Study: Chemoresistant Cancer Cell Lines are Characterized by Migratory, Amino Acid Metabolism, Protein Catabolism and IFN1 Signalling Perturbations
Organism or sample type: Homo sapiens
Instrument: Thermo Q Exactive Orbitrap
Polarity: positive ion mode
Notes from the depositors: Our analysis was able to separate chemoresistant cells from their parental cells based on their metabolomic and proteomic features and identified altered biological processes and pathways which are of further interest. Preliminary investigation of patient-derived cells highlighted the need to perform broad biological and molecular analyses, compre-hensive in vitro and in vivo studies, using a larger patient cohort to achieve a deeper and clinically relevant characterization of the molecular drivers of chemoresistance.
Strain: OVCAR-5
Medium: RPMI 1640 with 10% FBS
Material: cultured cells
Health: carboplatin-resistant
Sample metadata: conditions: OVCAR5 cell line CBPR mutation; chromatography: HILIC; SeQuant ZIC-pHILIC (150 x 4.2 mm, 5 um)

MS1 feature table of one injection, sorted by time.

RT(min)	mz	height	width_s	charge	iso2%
15.44	422.7874	1.6e6	21	-	-
15.44	414.7273	1.6e6	25	-	-
15.44	540.7027	1.4e6	20	-	-
15.44	624.6849	1.2e6	19	-	-
15.44	600.6577	1.1e6	19	-	-
15.44	454.7230	9.4e5	26	-	-
15.44	708.6677	9.0e5	17	-	-
15.44	852.6034	8.7e5	12	-	-
15.44	632.5928	8.2e5	26	-	-
15.44	276.7277	7.7e5	43	2	-
15.44	826.5807	7.2e5	13	-	-
15.44	536.6615	7.1e5	22	-	-
15.44	346.8158	6.6e5	21	-	-
15.44	742.5989	6.4e5	17	-	-
15.44	798.5581	6.4e5	14	-	-
15.44	936.5864	6.1e5	16	-	-
15.44	802.5524	5.8e5	17	-	-
15.45	412.7302	2.2e6	25	-	-
15.45	364.8295	1.9e6	21	-	-
15.45	356.7687	1.8e6	27	-	-
15.45	410.7332	1.1e6	25	-	-
15.45	480.6998	1.1e6	24	-	-
15.45	398.1679	8.3e5	15	-	-
15.45	656.6193	7.8e5	19	-	-
15.45	460.7396	7.2e5	15	-	-
15.45	630.5957	6.8e5	14	-	-
15.45	358.7658	6.2e5	22	-	-
15.45	622.6874	6.0e5	18	-	-
15.47	338.8058	1.4e6	26	-	-
15.47	345.8583	1.3e6	8	-	-
15.47	598.6608	1.2e6	17	-	-
15.47	542.7000	1.2e6	20	-	-
15.47	343.8615	1.1e6	7	-	-
15.47	514.6792	1.0e6	26	-	-
15.47	652.7057	1.0e6	17	-	-
15.47	648.7116	8.7e5	16	-	-
15.47	574.6342	8.2e5	25	-	-
15.47	416.7244	7.9e5	24	-	-
15.47	181.9302	7.3e5	34	-	-
15.47	538.6591	6.5e5	17	-	-
15.47	506.7236	6.5e5	19	-	-
15.47	461.7759	6.4e5	6	-	-
15.47	910.5618	6.0e5	17	-	-
15.47	714.5770	5.7e5	24	-	-
15.47	402.7547	5.6e5	11	-	-
15.48	362.7847	3.2e6	24	-	-
15.48	354.7716	2.6e6	27	-	-
15.48	398.7615	1.9e6	27	-	-
15.48	366.8263	1.8e6	21	-	-
15.48	444.7701	1.6e6	16	-	-
15.48	364.7818	1.5e6	24	-	-
15.48	285.9029	1.5e6	8	-	-
15.48	484.7413	1.3e6	22	-	-
15.48	400.7582	1.2e6	23	-	-
15.48	287.8999	1.1e6	8	-	-
15.48	342.8001	1.1e6	26	-	-
15.48	564.7289	9.3e5	20	-	-
15.48	229.9412	8.8e5	9	-	-
15.48	768.6200	8.0e5	13	-	-
15.48	403.8172	7.6e5	7	-	-
15.48	562.6842	6.7e5	17	-	-
15.48	476.7062	6.7e5	22	-	-
15.48	90.0914	5.8e5	35	-	-
15.50	420.7435	2.8e6	21	-	-
15.50	418.7463	1.9e6	17	-	-
15.50	508.7696	1.9e6	16	-	-
15.50	446.7673	1.9e6	19	-	-
15.50	227.9447	1.9e6	9	-	-
15.50	280.8474	1.6e6	24	-	-
15.50	222.8888	1.3e6	27	-	-
15.50	426.7824	1.3e6	18	-	-
15.50	504.7263	9.9e5	19	-	-
15.50	464.3350	9.2e5	6	-	-
15.50	588.7083	8.9e5	13	-	-
15.50	404.7747	8.6e5	20	-	-
15.50	538.7048	7.9e5	24	-	-
15.50	502.7292	7.7e5	16	-	-
15.50	135.0030	7.6e5	28	-	-
15.50	850.6067	7.1e5	15	-	-
15.50	824.5824	6.0e5	15	-	-
15.50	620.6421	5.9e5	15	-	-
15.50	528.7061	5.9e5	10	-	-
15.50	960.6120	5.8e5	7	-	-
15.50	646.6674	5.8e5	16	-	-
15.51	360.7877	2.6e6	23	-	-
15.51	306.8232	2.4e6	24	-	-
15.51	344.8184	2.4e6	19	-	-
15.51	424.7851	2.4e6	22	-	-
15.51	566.7270	1.6e6	20	-	-
15.51	650.7083	1.6e6	17	-	-
15.51	402.7776	1.4e6	18	-	-
15.51	506.7720	1.4e6	20	-	-
15.51	590.7527	1.4e6	21	-	-
15.51	760.7149	1.3e6	7	-	-
15.51	528.7531	1.2e6	7	-	-
15.51	468.7491	1.2e6	17	-	-
15.51	400.7806	1.1e6	19	-	-
15.51	224.8858	1.0e6	23	-	-
15.51	734.6915	1.0e6	11	-	-
15.51	164.9302	1.0e6	30	-	-
15.51	818.6735	9.9e5	13	-	-
15.51	902.6561	9.9e5	11	-	-
15.51	678.7289	9.8e5	15	-	-
15.51	878.6268	9.4e5	6	-	-
15.51	452.8070	8.5e5	17	-	-
15.51	466.7524	8.4e5	19	-	-
15.51	904.6516	7.9e5	8	-	-
15.51	448.7612	7.9e5	8	-	-
15.51	962.6098	7.4e5	8	-	-
15.51	820.6696	7.3e5	16	-	-
15.51	710.6646	6.9e5	12	-	-
15.51	586.7109	6.7e5	7	-	-
15.51	390.8049	5.9e5	18	-	-
15.53	122.9375	3.4e6	24	-	-
15.53	408.7932	2.6e6	14	-	-
15.53	342.8217	2.6e6	16	-	-
15.53	450.8095	2.5e6	18	-	-
15.53	448.8125	2.4e6	17	-	-
15.53	388.8086	2.2e6	18	-	-
15.53	386.8114	2.2e6	19	-	-
15.53	532.7948	1.9e6	15	-	-
15.53	592.7500	1.9e6	18	-	-
15.53	534.7919	1.9e6	14	-	-
15.53	472.7909	1.9e6	12	-	-
15.53	470.7939	1.8e6	14	-	-
15.53	308.8678	1.4e6	16	-	-
15.53	676.7323	1.3e6	16	-	-
15.53	844.6968	1.3e6	6	-	-
15.53	530.7499	1.2e6	18	-	-
15.53	674.7353	1.2e6	6	-	-
15.53	248.8648	1.1e6	19	-	-
15.53	594.7477	1.0e6	18	-	-
15.53	554.7777	1.0e6	14	-	-
15.53	267.9366	9.7e5	7	-	-
15.53	510.7665	9.3e5	20	-	-
15.53	758.7190	9.2e5	8	-	-
15.53	614.7322	9.0e5	16	-	-
15.53	412.7886	8.4e5	12	-	-
15.53	876.6304	8.3e5	13	-	-
15.53	250.9094	8.0e5	11	-	-
15.53	988.6316	7.6e5	5	-	-
15.53	736.6881	7.4e5	15	-	-
15.53	536.7897	7.1e5	16	-	-
15.53	794.6456	6.4e5	16	-	-
15.53	532.7485	6.4e5	15	-	-
15.53	474.7886	6.4e5	11	-	-
15.53	494.7734	6.4e5	8	-	-
15.53	816.6758	6.3e5	9	-	-
15.53	672.6901	6.2e5	16	-	-
15.53	900.6555	6.2e5	6	-	-
15.53	986.6347	6.1e5	12	-	-
15.53	368.8239	5.7e5	22	-	-
15.53	616.7286	5.6e5	6	-	-
15.54	399.1441	3.6e6	5	1	-
15.54	330.8500	3.5e6	9	-	-
15.54	702.4957	3.2e6	145	-	-
15.54	412.8352	3.2e6	7	-	-
15.54	476.8330	3.0e6	7	2	-
15.54	390.8534	2.9e6	7	-	-
15.54	410.7903	2.3e6	16	-	-
15.54	616.7758	2.3e6	6	-	-
15.54	306.8709	2.1e6	20	-	-
15.54	414.8323	2.0e6	7	-	-
15.54	560.8149	1.9e6	7	-	-
15.54	618.7729	1.9e6	9	-	-
15.54	640.7552	1.8e6	5	-	-
15.54	392.8507	1.7e6	8	-	-
15.54	434.8169	1.5e6	6	-	-
15.54	700.7594	1.5e6	5	-	-
15.54	786.7388	1.5e6	6	-	-
15.54	702.7558	1.4e6	6	-	-
15.54	638.7584	1.4e6	5	-	-
15.54	928.6793	1.4e6	5	-	-
15.54	612.7341	1.2e6	6	-	-
15.54	556.7750	1.2e6	8	-	-
15.54	870.7216	1.1e6	6	-	-
15.54	1012.6599	9.9e5	5	-	-
15.54	450.7826	9.5e5	5	-	-
15.54	288.8572	9.2e5	9	-	-
15.54	620.7704	8.7e5	7	-	-
15.54	842.6997	8.3e5	10	-	-
15.54	448.7863	7.8e5	5	-	-
15.54	722.7426	7.7e5	5	-	-
15.54	698.7138	7.5e5	10	-	-
15.54	492.7764	7.3e5	9	-	-
15.54	762.7103	7.2e5	7	-	-
15.54	514.7592	7.1e5	8	-	-
15.54	354.8292	6.0e5	14	-	-
15.56	390.8275	3.1e6	6	-	-
15.56	272.8912	3.1e6	7	-	-
15.56	642.8003	3.0e6	6	-	-
15.56	558.8175	3.0e6	6	-	-
15.56	496.8197	2.8e6	6	-	-
15.56	580.7995	2.7e6	6	-	-
15.56	456.7992	2.5e6	6	-	-
15.56	810.7668	2.3e6	5	-	-
15.56	664.7822	2.3e6	6	-	-
15.56	644.7979	2.2e6	6	-	-
15.56	726.7842	2.1e6	6	-	-
15.56	248.9125	2.0e6	18	-	-
